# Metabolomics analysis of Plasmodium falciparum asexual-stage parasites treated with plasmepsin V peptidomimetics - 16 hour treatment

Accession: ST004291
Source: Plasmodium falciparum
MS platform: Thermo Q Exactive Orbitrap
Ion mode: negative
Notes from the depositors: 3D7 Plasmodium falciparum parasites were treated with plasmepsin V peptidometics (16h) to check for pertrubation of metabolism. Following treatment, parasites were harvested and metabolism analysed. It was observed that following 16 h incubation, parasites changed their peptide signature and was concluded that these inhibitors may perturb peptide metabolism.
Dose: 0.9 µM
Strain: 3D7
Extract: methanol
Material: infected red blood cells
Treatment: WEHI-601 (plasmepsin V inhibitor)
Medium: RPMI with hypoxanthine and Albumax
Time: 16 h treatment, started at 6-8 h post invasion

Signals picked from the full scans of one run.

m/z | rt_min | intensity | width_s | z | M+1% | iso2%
939.706 | 0.72 | 5.4e4 | 8 | - | - | -
100.974 | 0.73 | 7.2e4 | 15 | - | - | -
1107.295 | 0.75 | 6.6e4 | 9 | - | - | -
853.754 | 0.77 | 7.1e4 | 9 | - | - | -
122.984 | 0.77 | 6.0e4 | 12 | - | - | -
845.232 | 0.80 | 8.4e4 | 7 | - | - | -
188.968 | 0.81 | 1.1e5 | 6 | - | - | -
228.969 | 0.81 | 1.0e5 | 7 | - | - | -
1071.977 | 0.81 | 7.5e4 | 5 | - | - | -
188.916 | 0.83 | 8.9e4 | 7 | - | - | -
277.144 | 0.83 | 8.0e4 | 7 | - | - | -
122.982 | 0.83 | 7.3e4 | 7 | - | - | -
228.901 | 0.83 | 7.1e4 | 6 | - | - | -
724.776 | 0.83 | 6.6e4 | 5 | - | - | -
710.116 | 0.83 | 6.0e4 | 13 | - | - | -
652.789 | 0.85 | 7.1e4 | 27 | - | - | -
1056.653 | 0.85 | 6.7e4 | 9 | - | - | -
1085.308 | 0.85 | 6.6e4 | 6 | - | - | -
700.484 | 0.85 | 6.1e4 | 13 | - | - | -
154.088 | 0.85 | 5.8e4 | 7 | - | - | -
732.430 | 0.86 | 6.3e4 | 12 | - | - | -
686.781 | 0.86 | 6.2e4 | 12 | - | - | -
984.176 | 0.88 | 7.9e4 | 7 | - | - | -
228.894 | 0.88 | 7.1e4 | 4 | - | - | -
188.962 | 0.88 | 6.6e4 | 6 | - | - | -
932.695 | 0.88 | 6.2e4 | 5 | - | - | -
115.076 | 0.88 | 6.2e4 | 5 | - | - | -
100.979 | 0.91 | 8.8e4 | 9 | - | - | -
228.913 | 0.91 | 6.2e4 | 9 | - | - | -
800.773 | 0.93 | 7.3e4 | 20 | - | - | -
100.973 | 0.93 | 6.0e4 | 9 | - | - | -
736.800 | 0.94 | 1.1e5 | 26 | - | - | -
504.859 | 0.94 | 8.2e4 | 11 | - | - | -
122.958 | 0.96 | 6.8e4 | 15 | - | - | -
820.780 | 0.97 | 6.4e4 | 11 | - | - | -
325.904 | 0.97 | 5.7e4 | 10 | - | - | -
988.746 | 0.99 | 5.5e4 | 7 | - | - | -
716.788 | 1.01 | 1.3e5 | 8 | - | - | -
789.784 | 1.01 | 7.5e4 | 5 | - | - | -
836.752 | 1.01 | 7.5e4 | 9 | - | - | -
972.683 | 1.01 | 7.3e4 | 12 | - | - | -
141.982 | 1.02 | 6.2e4 | 6 | - | - | -
1001.335 | 1.04 | 8.4e4 | 10 | - | - | -
381.203 | 1.04 | 7.4e4 | 23 | - | - | -
188.972 | 1.04 | 6.8e4 | 4 | - | - | -
719.428 | 1.04 | 5.6e4 | 8 | - | - | -
838.060 | 1.05 | 1.2e5 | 6 | - | - | -
560.817 | 1.05 | 7.6e4 | 8 | - | - | -
100.975 | 1.05 | 7.5e4 | 7 | - | - | -
727.779 | 1.05 | 7.3e4 | 11 | - | - | -
825.228 | 1.07 | 9.7e4 | 11 | - | - | -
580.315 | 1.09 | 1.0e5 | 12 | - | - | -
633.298 | 1.09 | 7.1e4 | 20 | - | - | -
738.114 | 1.10 | 7.5e4 | 13 | - | - | -
168.962 | 1.10 | 7.4e4 | 18 | - | - | -
767.750 | 1.12 | 6.2e4 | 12 | - | - | -
485.854 | 1.13 | 8.9e4 | 20 | - | - | -
772.748 | 1.13 | 7.5e4 | 12 | - | - | -
652.819 | 1.13 | 6.4e4 | 7 | - | - | -
682.125 | 1.13 | 6.4e4 | 11 | - | - | -
239.140 | 1.15 | 5.9e4 | 9 | - | - | -
711.435 | 1.15 | 5.6e4 | 9 | - | - | -
822.753 | 1.17 | 1.0e5 | 10 | - | - | -
487.306 | 1.17 | 9.0e4 | 25 | - | - | -
122.958 | 1.17 | 7.2e4 | 7 | - | - | -
100.979 | 1.17 | 7.2e4 | 14 | - | - | -
817.398 | 1.17 | 6.7e4 | 6 | - | - | -
221.154 | 1.18 | 6.4e4 | 12 | - | - | -
188.962 | 1.18 | 6.0e4 | 6 | - | - | -
228.908 | 1.20 | 1.1e5 | 12 | - | - | -
853.756 | 1.20 | 6.3e4 | 8 | - | - | -
873.380 | 1.21 | 1.3e5 | 13 | - | - | -
599.833 | 1.21 | 8.4e4 | 6 | - | - | -
838.061 | 1.21 | 8.3e4 | 13 | - | - | -
548.827 | 1.21 | 6.4e4 | 7 | - | - | -
96.970 | 1.21 | 6.4e4 | 8 | - | - | -
508.836 | 1.23 | 9.7e4 | 14 | - | - | -
1085.308 | 1.23 | 7.6e4 | 8 | - | - | -
228.969 | 1.23 | 7.3e4 | 5 | - | - | -
944.026 | 1.25 | 1.0e5 | 10 | - | - | -
495.841 | 1.25 | 1.0e5 | 14 | - | - | -
772.247 | 1.25 | 9.2e4 | 12 | - | - | -
188.916 | 1.25 | 8.2e4 | 18 | - | - | -
845.727 | 1.25 | 6.6e4 | 4 | - | - | -
122.977 | 1.26 | 8.1e4 | 22 | - | - | -
652.788 | 1.26 | 7.3e4 | 8 | - | - | -
100.993 | 1.26 | 7.1e4 | 12 | - | - | -
188.972 | 1.28 | 1.1e5 | 14 | - | - | -
864.735 | 1.28 | 1.0e5 | 12 | - | - | -
171.139 | 1.28 | 9.1e4 | 17 | - | - | -
122.983 | 1.28 | 7.3e4 | 7 | - | - | -
739.760 | 1.28 | 7.2e4 | 5 | - | - | -
758.778 | 1.29 | 1.2e5 | 23 | - | - | -
686.779 | 1.29 | 8.8e4 | 5 | - | - | -
700.483 | 1.29 | 6.5e4 | 6 | - | - | -
931.193 | 1.31 | 7.6e4 | 12 | - | - | -
1071.976 | 1.31 | 5.7e4 | 17 | - | - | -
845.228 | 1.34 | 8.1e4 | 8 | - | - | -
906.737 | 1.34 | 5.5e4 | 12 | - | - | -
1142.619 | 1.36 | 7.9e4 | 10 | - | - | -
